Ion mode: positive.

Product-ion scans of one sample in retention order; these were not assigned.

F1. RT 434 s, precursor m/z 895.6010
big peaks [> 25 %]: 895.6021 | small peaks [≤ 5 %]: 89.0580 133.0843 177.1121 193.1253 199.1318 215.1247 283.2655 284.2676 351.1869 417.2284 513.2868 639.3417 641.3618 837.5571 891.5591 891.6160 891.6527 892.5726 892.6553 893.0685 893.5661 893.6522 894.0698

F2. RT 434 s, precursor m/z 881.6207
big peaks [> 25 %]: 881.6207 | small peaks [≤ 5 %]: 89.0552 184.0700 255.2310 293.2272 309.2818 311.3000 877.5526 877.5875 877.6661 878.5094 878.5623 878.6660 879.0529 879.5367 879.6014

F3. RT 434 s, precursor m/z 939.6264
big peaks [> 25 %]: 939.6267 | mid-size peaks [5–25 %]: 936.5831 937.5638 | small peaks [≤ 5 %]: 109.1005 123.0753 133.0830 139.0786 177.0861 215.1170 221.0728 227.1290 233.1456 265.0424 281.1494 283.2632 284.2667 296.0137 298.1445 309.2748 341.2223 375.1840 390.2514 397.2235 407.3232 413.2527 463.3280 472.3515 603.3742 620.3903 881.6180 935.5975 935.7034 935.7648 936.6449 936.6819 937.6374

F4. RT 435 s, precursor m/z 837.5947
big peaks [> 25 %]: 837.5940 | small peaks [≤ 5 %]: 133.0798 283.2630 309.2810 569.3149 833.4547 833.5326 833.6438 834.4734 834.5459 835.5247 835.9803 836.0765

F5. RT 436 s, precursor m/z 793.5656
big peaks [> 25 %]: 793.5660 | small peaks [≤ 5 %]: 85.0986 89.0568 133.0870 177.1154 284.2583 310.2880 735.5361 789.4412 789.5104 789.6134 790.0031 790.4610 790.5121 790.5886 790.9668 791.4709 791.5380 792.0087

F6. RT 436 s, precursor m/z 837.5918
big peaks [> 25 %]: 837.5929 | small peaks [≤ 5 %]: 133.0839 134.0929 184.0731 714.5152 833.4731 833.5499 833.6495 834.5187 834.6372 835.0444 835.5308 836.0211

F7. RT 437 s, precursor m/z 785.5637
big peaks [> 25 %]: 283.2629 | mid-size peaks [5–25 %]: 89.0565 177.1122 284.2668 781.5534 782.5052 783.0009 783.5079 785.5634 | small peaks [≤ 5 %]: 133.0847

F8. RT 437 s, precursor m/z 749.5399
big peaks [> 25 %]: 749.5388 | small peaks [≤ 5 %]: 89.0573 133.0883 201.1154 215.1302 223.1439 283.2609 309.2787 311.2963 329.3042 721.9566 738.4619 744.4013 745.4904 745.5826 745.9802 746.4205 746.4847 746.9828 747.4547 747.4916 747.9496

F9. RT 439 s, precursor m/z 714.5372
big peaks [> 25 %]: 283.2627 714.5402 | mid-size peaks [5–25 %]: 89.0591 133.0855 177.1096 215.1281 284.2662 463.2499 697.5146 | small peaks [≤ 5 %]: 698.5110

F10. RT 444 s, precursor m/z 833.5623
big peaks [> 25 %]: 833.5612 | small peaks [≤ 5 %]: 89.0582 283.2612 309.2782 310.2841 315.2943 551.3062 829.6113 830.5225 830.6155 831.5371

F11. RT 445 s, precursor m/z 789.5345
big peaks [> 25 %]: 789.5345 | small peaks [≤ 5 %]: 85.0997 184.0722 309.2797 310.2874 311.2849 507.2744 785.5823 787.5261

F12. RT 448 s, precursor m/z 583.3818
big peaks [> 25 %]: 583.3825 | mid-size peaks [5–25 %]: 311.2943 319.1346 | small peaks [≤ 5 %]: 85.1003 87.0419 89.0581 111.0807 117.0939 123.1153 133.0839 155.0991 166.0852 177.1143 188.0985 193.1128 210.1200 221.1377 232.1297 261.1330 265.1649 275.1117 298.1717 301.1225 309.2819 312.2967 525.3801 526.3702 558.0217 573.3834 573.8817 580.3375 581.3546 581.4012

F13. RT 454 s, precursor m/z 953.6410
big peaks [> 25 %]: 953.6435 | small peaks [≤ 5 %]: 311.2935 437.3201 521.3458 669.3677 949.5916 949.6774 950.5583 950.6243 950.6933 951.6030 952.0736

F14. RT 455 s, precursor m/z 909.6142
big peaks [> 25 %]: 909.6147 | small peaks [≤ 5 %]: 89.0597 131.0682 151.1159 215.1273 309.2812 311.2971 312.3097 523.3590 625.3475 626.3546 749.4870 792.5941 905.4756 905.5773 905.6476 906.0251 906.0921 906.5969 906.6341 907.0750 907.5690 907.6625 908.0790

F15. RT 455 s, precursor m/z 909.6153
big peaks [> 25 %]: 909.6172 | small peaks [≤ 5 %]: 133.0847 147.1180 197.1416 215.1292 239.1684 283.2731 309.2834 310.2905 311.2904 312.3009 407.2822 437.3126 523.3526 625.3311 625.3551 888.6294 905.5345 905.5966 906.0762 906.5674 907.5724 908.0771

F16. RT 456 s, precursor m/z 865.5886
big peaks [> 25 %]: 865.5901 | mid-size peaks [5–25 %]: 863.5474 864.0554 | small peaks [≤ 5 %]: 157.1227 184.0782 184.1101 200.1184 215.1306 235.0993 245.1353 249.1524 283.2672 311.2927 312.2971 491.3478 528.2940 530.2737 563.3685 581.3409 705.4146 807.6277 808.5894 844.6061 845.9329 857.3649 861.5600 861.5910 862.2124 862.5215 862.5577 862.6345 863.0383 863.1903 863.6576 863.9070 864.0026

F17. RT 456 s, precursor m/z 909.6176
big peaks [> 25 %]: 909.6180 | small peaks [≤ 5 %]: 89.0574 134.0909 139.1144 166.1410 171.1327 197.1225 215.1274 220.1529 249.0882 303.1847 311.2914 312.2934 313.3033 322.1686 421.2762 431.7083 437.3225 483.3559 495.3621 523.3627 625.3365 699.9295 771.4296 803.4667 894.9425 905.5410 905.5937 905.6597 906.5798 906.7063 907.0485 907.5646 907.6766 908.0632

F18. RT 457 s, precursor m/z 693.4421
big peaks [> 25 %]: 690.4822 693.4389 | mid-size peaks [5–25 %]: 133.0815 283.2641 309.2735 311.2954 689.4842 690.9496 691.4617 691.9346 | small peaks [≤ 5 %]: 81.0695 89.0568 175.1306 175.1482 177.1119 184.0744 188.0848 204.1548 243.1483 245.1509 283.2351 284.1720 285.2762 310.2809 312.2952 413.2562 551.3694 665.3878 682.4399 689.9285

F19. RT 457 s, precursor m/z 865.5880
big peaks [> 25 %]: 865.5865 | mid-size peaks [5–25 %]: 863.5524 | small peaks [≤ 5 %]: 121.0973 137.1282 181.0980 187.1436 215.1273 235.2086 259.1514 267.1577 289.1619 301.1225 303.1918 309.2752 311.2937 336.2543 362.2602 407.6876 423.3347 581.3099 650.3854 697.8843 712.4441 749.5883 794.5641 808.5677 845.5732 851.9982 855.2332 861.5884 861.9835 862.5461 862.5850 863.0032 863.0510 864.0515

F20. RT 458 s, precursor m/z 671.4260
big peaks [> 25 %]: 671.4279 | mid-size peaks [5–25 %]: 311.2981 668.4522 668.9553 669.4014 669.4506 | small peaks [≤ 5 %]: 89.0581 109.0989 121.0998 131.0723 133.0838 184.0688 189.1632 225.1432 229.1388 283.2592 298.2766 309.2754 312.2944 313.2990 325.2755 339.2038 467.3498 660.4276 660.9146 660.9458 667.4165 667.9191 668.4186 669.9244

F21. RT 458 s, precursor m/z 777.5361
big peaks [> 25 %]: 775.5007 777.5338 | mid-size peaks [5–25 %]: 309.2790 774.4811 775.9991 | small peaks [≤ 5 %]: 165.0881 184.0776 187.1312 283.2628 305.1622 310.2841 311.2925 493.2549 533.8868 618.4065 711.4586 759.5115 773.4781 773.5323 773.5526 773.5886 773.9849 774.9675 775.0012 775.6343

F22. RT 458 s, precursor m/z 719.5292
big peaks [> 25 %]: 719.5272 | mid-size peaks [5–25 %]: 717.4583 | small peaks [≤ 5 %]: 89.0578 90.0659 107.0473 147.0805 156.0947 199.1319 200.1416 201.1116 221.1362 235.1340 243.1723 280.2342 283.2667 284.2632 301.1608 309.2802 311.2941 323.2600 425.2920 642.3917 681.4963 699.4631 705.3243 713.3948 715.4786 715.5835 715.9619 716.1350 716.4424 716.9622 717.4050 717.5138 717.5601 717.9493

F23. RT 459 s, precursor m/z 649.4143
big peaks [> 25 %]: 649.4128 | mid-size peaks [5–25 %]: 99.0796 309.2758 311.2954 613.4139 645.4501 646.4068 646.4582 646.9355 647.4537 | small peaks [≤ 5 %]: 95.0856 117.0899 124.0343 149.1263 165.1347 175.1213 196.1501 211.0957 221.1323 228.1297 231.1283 254.1397 271.2646 277.0974 283.2630 287.1460 311.2508 312.2972 384.3441 611.2209 611.3102 638.4265 638.9304 645.3912 645.8994 647.8889

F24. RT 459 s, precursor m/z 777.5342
big peaks [> 25 %]: 775.5007 777.5340 | mid-size peaks [5–25 %]: 309.2773 775.9999 | small peaks [≤ 5 %]: 239.1675 283.2685 307.2659 321.2467 773.4966 773.5278 773.9968 774.4879 774.5455 774.8146 774.9887

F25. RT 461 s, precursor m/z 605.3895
big peaks [> 25 %]: 602.4340 605.3889 | mid-size peaks [5–25 %]: 311.2957 312.2968 602.3695 602.8830 603.4214 | small peaks [≤ 5 %]: 131.1065 133.0853 158.1055 173.0977 177.1105 207.0672 221.1388 255.2234 283.2610 293.2045 309.2802 310.2802 325.2340 343.2014 349.1704 373.2589 409.2887 417.3602 419.3303 421.3164 421.3443 429.3837 477.8468 594.4008 594.9008 601.4305 601.8705 602.9188 603.7452

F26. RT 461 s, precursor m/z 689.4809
big peaks [> 25 %]: 689.4818 | mid-size peaks [5–25 %]: 309.2775 685.7723 686.4409 687.4488 687.9478 | small peaks [≤ 5 %]: 88.0445 89.0588 99.0764 133.0853 139.0778 167.0652 178.1120 188.1032 197.1174 199.1328 215.1191 215.1533 225.1359 261.1790 283.2586 295.2646 310.2879 311.2284 311.2444 311.2952 312.2986 334.8998 365.2827 419.2188 425.2890 508.3803 685.9200 686.0909 686.7538 686.9411

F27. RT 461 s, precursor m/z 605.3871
big peaks [> 25 %]: 602.4332 605.3880 | mid-size peaks [5–25 %]: 199.1378 311.2944 312.2933 601.4264 602.3681 602.8691 603.3934 603.4360 | small peaks [≤ 5 %]: 89.0596 113.1356 177.1103 188.1024 207.1347 215.1273 239.1741 267.2640 271.2048 283.2592 309.2763 313.2755 324.3303 337.2446 421.3513 425.3325 487.3494 507.7629 552.1249 594.3734 594.8981 595.3984 601.8767 602.9171

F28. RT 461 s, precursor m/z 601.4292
big peaks [> 25 %]: 601.4294 | mid-size peaks [5–25 %]: 133.0843 311.2941 312.2970 598.4028 598.8953 599.3920 | small peaks [≤ 5 %]: 89.0587 95.0863 109.0718 110.1076 111.0416 117.0766 119.0842 177.1174 189.1139 199.1084 199.1372 228.2038 240.1600 246.1388 309.2812 313.3031 319.2238 345.1935 361.1410 411.3204 425.3467 426.3381 451.2790 497.3780 505.8344 594.9122 599.4473

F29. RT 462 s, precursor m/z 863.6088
big peaks [> 25 %]: 863.6089 | mid-size peaks [5–25 %]: 859.5316 860.0342 860.5494 861.0473 861.5535 | small peaks [≤ 5 %]: 115.0774 133.0968 147.1199 151.1092 183.1208 215.1311 227.1297 303.1730 309.2787 310.2802 311.2940 379.2093 507.3601 508.2872 534.8503 578.4915 605.4916 643.3747 645.4994 701.8656 728.4672 803.0327 844.4879 847.5722 858.8527 859.7003 860.5056 860.6694 861.6928 862.0668

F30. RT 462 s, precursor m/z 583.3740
big peaks [> 25 %]: 583.3755 | mid-size peaks [5–25 %]: 311.2922 581.3953 | small peaks [≤ 5 %]: 89.0562 133.0818 141.1605 142.1615 161.0959 177.0817 177.1174 198.1188 210.1094 239.1506 273.2086 299.1520 299.2217 309.2762 312.2945 313.2962 339.2824 421.3740 425.1418 425.3414 431.4044 431.7285 443.2360 549.2986 558.0029 572.3852 573.3771 580.3621 581.3511
